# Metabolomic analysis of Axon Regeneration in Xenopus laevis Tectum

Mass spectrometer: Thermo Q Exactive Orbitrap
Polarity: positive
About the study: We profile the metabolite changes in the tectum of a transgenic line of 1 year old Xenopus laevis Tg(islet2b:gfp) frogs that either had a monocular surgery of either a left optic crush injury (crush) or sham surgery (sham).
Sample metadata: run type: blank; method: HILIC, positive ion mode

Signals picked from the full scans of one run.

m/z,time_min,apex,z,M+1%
87.092,2.31,7.6e4,-,-
90.091,2.31,7.5e4,-,-
91.054,2.31,7.4e4,-,-
437.233,2.31,7.4e4,-,-
228.231,2.31,7.3e4,-,-
453.207,2.31,7.1e4,-,-
277.076,2.31,7.1e4,-,-
371.090,2.31,7.0e4,1,24
85.076,2.31,7.0e4,-,-
144.138,2.31,6.7e4,-,-
285.327,2.31,6.7e4,-,-
301.074,2.31,6.7e4,-,-
155.154,2.31,6.6e4,-,-
88.076,2.31,6.6e4,-,-
449.285,2.31,6.5e4,-,-
527.272,2.31,6.5e4,1,28
122.096,2.31,6.5e4,-,-
543.246,2.31,6.4e4,1,30
516.387,2.31,6.2e4,1,28
685.389,2.31,6.2e4,1,37
387.085,2.31,6.2e4,-,-
506.322,2.31,6.2e4,1,36
675.324,2.31,6.0e4,1,44
80.948,2.31,5.8e4,-,-
174.184,2.31,5.7e4,-,-
537.337,2.31,5.7e4,1,30
186.184,2.31,5.6e4,-,-
302.283,2.31,5.5e4,-,-
99.092,2.31,5.4e4,-,-
106.065,2.31,5.4e4,-,-
374.340,2.31,5.4e4,-,-
200.200,2.31,5.4e4,-,-
97.040,2.31,5.3e4,-,-
719.350,2.31,5.3e4,1,38
786.473,2.31,5.3e4,1,42
193.133,2.31,5.3e4,-,-
254.283,2.31,5.3e4,-,-
280.189,2.31,5.2e4,-,-
752.512,2.31,5.2e4,1,42
330.314,2.31,5.2e4,-,-
342.335,2.31,5.1e4,-,-
99.055,2.31,5.1e4,-,-
497.233,2.31,5.0e4,-,-
174.148,2.31,5.0e4,-,-
462.296,2.31,5.0e4,1,34
188.164,2.31,4.9e4,-,-
230.247,2.31,4.8e4,-,-
272.293,2.31,4.8e4,-,-
495.088,2.31,4.7e4,-,-
334.285,2.31,4.6e4,-,-
165.138,2.31,4.6e4,-,-
117.102,2.31,4.3e4,-,-
242.247,2.31,4.3e4,-,-
116.143,2.31,4.3e4,-,-
564.356,2.31,4.3e4,1,36
183.161,2.31,4.2e4,-,-
337.145,2.33,3.8e5,1,21
273.166,2.33,3.7e5,1,12
256.174,2.33,3.6e5,1,10
261.130,2.33,3.6e5,1,12
240.179,2.33,3.3e5,1,11
346.309,2.33,2.2e5,1,24
212.148,2.33,2.0e5,1,8
208.117,2.33,1.9e5,-,-
215.124,2.33,1.8e5,-,-
144.981,2.33,1.8e5,-,-
308.242,2.33,1.5e5,1,18
132.003,2.33,1.4e5,-,-
365.155,2.33,1.3e5,1,19
296.242,2.33,1.3e5,-,-
313.197,2.33,1.3e5,1,16
173.078,2.33,1.2e5,-,-
478.291,2.33,1.1e5,1,25
250.200,2.33,1.1e5,-,-
233.077,2.33,1.1e5,-,-
158.153,2.33,1.0e5,-,-
409.181,2.33,1.0e5,1,19
368.423,2.33,9.4e4,1,24
222.169,2.33,9.3e4,-,-
321.220,2.33,8.6e4,1,30
121.974,2.33,8.3e4,-,-
255.155,2.33,8.3e4,-,-
338.259,2.33,7.6e4,-,-
146.980,2.33,7.4e4,-,-
378.196,2.33,6.8e4,-,-
509.285,2.33,6.7e4,1,26
268.210,2.33,6.4e4,-,-
400.304,2.33,5.8e4,-,-
483.246,2.33,5.7e4,1,30
350.165,2.33,5.6e4,-,-
156.041,2.33,5.5e4,-,-
428.335,2.33,5.2e4,-,-
210.133,2.33,5.1e4,-,-
434.265,2.33,5.0e4,-,-
312.361,2.33,4.8e4,-,-
252.143,2.33,4.8e4,-,-
140.068,2.33,4.7e4,-,-
150.127,2.33,4.7e4,-,-
347.129,2.33,4.7e4,-,-
159.112,2.33,4.5e4,-,-
278.231,2.33,4.5e4,-,-
138.091,2.33,4.3e4,-,-
240.966,2.33,4.3e4,-,-
190.106,2.33,4.3e4,-,-
82.053,2.35,6.5e4,-,-
284.343,2.35,4.9e4,-,-
79.990,2.37,2.6e5,-,-
284.338,2.37,1.5e5,-,-
104.992,2.38,1.8e5,-,-
291.215,2.38,1.4e5,-,-
283.174,2.38,9.4e4,-,-
233.174,2.38,7.7e4,-,-
86.096,2.41,3.9e5,-,-
81.045,2.44,2.3e5,-,-
95.060,2.44,2.1e5,-,-
87.100,2.44,1.9e5,-,-
123.079,2.44,1.9e5,-,-
69.045,2.44,1.4e5,-,-
97.076,2.44,1.2e5,-,-
103.095,2.44,1.2e5,-,-
101.107,2.44,7.5e4,-,-
82.053,2.44,6.7e4,-,-
94.065,2.44,6.2e4,-,-
90.092,2.44,4.9e4,-,-
97.040,2.44,4.6e4,-,-
372.257,2.45,1.1e5,1,19
698.421,2.45,9.8e4,-,-
533.385,2.45,8.0e4,-,-
416.284,2.45,8.0e4,-,-
611.372,2.45,6.3e4,-,-
433.282,2.45,5.6e4,-,-
516.387,2.45,4.5e4,-,-
472.361,2.45,4.2e4,-,-
118.086,2.48,2.2e5,-,-
116.107,2.48,7.5e4,-,-
388.252,2.50,3.0e5,-,-
576.408,2.50,2.5e5,-,-
620.434,2.50,2.0e5,1,36
610.369,2.50,1.9e5,-,-
566.343,2.50,1.8e5,1,30
654.395,2.50,1.5e5,-,-
476.304,2.50,1.5e5,-,-
665.464,2.50,5.9e4,1,25
742.447,2.50,5.8e4,1,39
345.230,2.50,5.4e4,-,-
612.366,2.50,4.9e4,-,-
481.260,2.50,4.8e4,-,-
182.190,2.54,1.8e5,-,-
208.117,2.54,1.5e5,-,-
328.231,2.54,1.3e5,-,-
212.148,2.54,9.8e4,-,-
222.169,2.54,6.3e4,-,-
321.220,2.54,5.3e4,1,26
118.086,2.55,4.5e5,1,4
139.122,2.55,4.5e5,1,7
233.200,2.55,4.3e5,1,15
318.291,2.55,4.3e5,1,19
141.138,2.55,4.1e5,1,6
118.122,2.55,3.8e5,1,6
132.101,2.55,3.5e5,-,-
273.166,2.55,3.3e5,1,12
261.130,2.55,3.2e5,1,9
353.144,2.55,2.9e5,1,24
130.159,2.55,2.7e5,1,7
305.155,2.55,2.7e5,1,14
144.981,2.55,2.4e5,-,-
228.268,2.55,2.4e5,1,13
346.309,2.55,2.4e5,1,19
111.092,2.55,2.3e5,-,-
116.107,2.55,2.3e5,-,-
203.175,2.55,2.2e5,1,10
196.205,2.55,2.2e5,1,11
337.145,2.55,2.0e5,1,22
90.977,2.55,1.9e5,-,-
277.113,2.55,1.8e5,1,17
104.992,2.55,1.6e5,-,-
195.122,2.55,1.6e5,-,-
326.376,2.55,1.5e5,1,21
153.138,2.55,1.5e5,-,-
127.123,2.55,1.5e5,-,-
195.148,2.55,1.5e5,-,-
147.120,2.55,1.4e5,-,-
296.293,2.55,1.4e5,-,-
349.182,2.55,1.4e5,-,-
119.118,2.55,1.4e5,-,-
314.304,2.55,1.3e5,1,23
365.155,2.55,1.3e5,1,12
251.184,2.55,1.3e5,-,-
215.124,2.55,1.3e5,-,-
114.110,2.55,1.2e5,-,-
318.278,2.55,1.2e5,1,27
312.288,2.55,1.2e5,1,19
270.278,2.55,1.2e5,1,18
114.128,2.55,1.2e5,-,-
239.148,2.55,1.2e5,-,-
155.117,2.55,1.1e5,-,-
242.283,2.55,1.1e5,1,17
553.311,2.55,1.1e5,1,20
313.320,2.55,1.1e5,1,22
132.003,2.55,1.1e5,-,-
